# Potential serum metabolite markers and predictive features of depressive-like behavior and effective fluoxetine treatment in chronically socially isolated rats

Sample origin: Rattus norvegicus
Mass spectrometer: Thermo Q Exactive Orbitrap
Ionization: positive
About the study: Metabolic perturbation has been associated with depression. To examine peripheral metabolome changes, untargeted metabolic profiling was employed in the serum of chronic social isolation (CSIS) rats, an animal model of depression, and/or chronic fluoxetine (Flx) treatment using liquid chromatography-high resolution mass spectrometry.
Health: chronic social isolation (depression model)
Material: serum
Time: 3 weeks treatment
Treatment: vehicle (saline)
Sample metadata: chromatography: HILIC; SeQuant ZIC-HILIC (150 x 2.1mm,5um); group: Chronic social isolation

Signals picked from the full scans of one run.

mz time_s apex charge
142.0861 471 5.3e4 -
155.0098 471 5.3e4 -
92.1100 471 5.2e4 -
133.0316 471 3.8e4 -
186.0580 474 1.2e6 -
304.2110 474 8.7e5 -
263.0954 474 8.2e5 -
143.1177 474 1.6e5 -
124.0999 474 5.7e4 -
60.0808 474 5.4e4 -
169.9769 474 5.3e4 -
83.1091 474 3.1e4 -
120.0805 478 1.1e6 -
526.2917 478 1.0e6 1
85.0282 478 9.4e5 -
144.1017 478 7.9e5 -
528.3072 478 6.5e5 1
530.3234 478 6.1e5 1
240.2314 478 5.3e5 -
159.0649 478 5.1e5 -
508.3385 478 4.7e5 -
603.2914 478 4.5e5 -
638.3285 478 4.4e5 -
510.3544 478 2.9e5 -
267.1698 478 2.7e5 -
159.1125 478 1.8e5 -
162.0546 478 1.6e5 -
196.0967 478 1.3e5 -
211.1440 478 1.1e5 -
129.1384 478 1.0e5 -
468.3075 481 1.7e6 1
583.3227 481 1.4e6 -
601.3334 481 1.3e6 1
84.0572 481 1.3e6 -
341.3040 481 1.2e6 1
506.3230 481 9.8e5 1
161.1362 481 6.0e5 -
496.3385 481 5.7e5 -
618.3592 481 4.4e5 -
339.2885 481 2.7e5 -
337.2727 481 2.4e5 -
621.3012 481 2.3e5 -
318.1901 481 1.6e5 -
145.0492 481 9.1e4 -
80.0494 481 8.5e4 -
76.0392 481 8.0e4 -
141.9581 481 7.1e4 -
216.1226 481 5.9e4 -
132.5310 481 5.6e4 -
178.1223 481 5.0e4 -
133.0631 481 5.0e4 -
111.0915 481 4.7e4 -
112.0177 481 4.6e4 -
452.2761 484 1.2e6 -
146.1172 484 1.1e6 -
313.2727 484 1.1e6 1
84.0806 484 1.1e6 -
573.3018 484 4.9e5 1
436.2806 484 4.4e5 -
154.9899 484 4.0e5 -
138.0547 484 2.8e5 -
204.0862 484 2.3e5 -
110.0599 484 2.1e5 -
171.1488 484 2.0e5 -
121.0281 484 1.8e5 -
100.1116 484 1.8e5 -
288.1796 484 1.6e5 -
584.3547 484 1.5e5 2
144.0805 484 1.4e5 -
477.2786 484 1.3e5 -
181.0140 484 1.3e5 -
218.1024 484 1.1e5 -
83.0404 484 1.1e5 -
111.0200 484 8.8e4 -
83.0720 484 8.8e4 -
429.3716 484 8.5e4 -
139.0864 484 7.2e4 -
97.0758 484 4.2e4 -
182.9848 488 1.6e6 1
102.0912 488 8.1e5 -
174.1258 488 6.0e5 -
500.2754 488 3.9e5 -
224.0111 488 3.0e5 -
155.1176 488 2.9e5 -
180.0215 488 2.5e5 -
139.9876 488 2.3e5 -
196.0163 488 1.7e5 -
606.3683 488 1.6e5 -
130.5331 488 1.3e5 -
157.0057 488 9.2e4 -
141.9831 488 8.3e4 -
180.9894 488 7.7e4 -
162.0758 488 7.6e4 -
226.0115 488 7.2e4 -
137.9872 488 6.2e4 -
328.3201 488 5.2e4 -
115.0752 488 5.1e4 -
106.0524 488 4.8e4 -
858.5974 491 1.1e6 -
361.2728 491 3.9e5 -
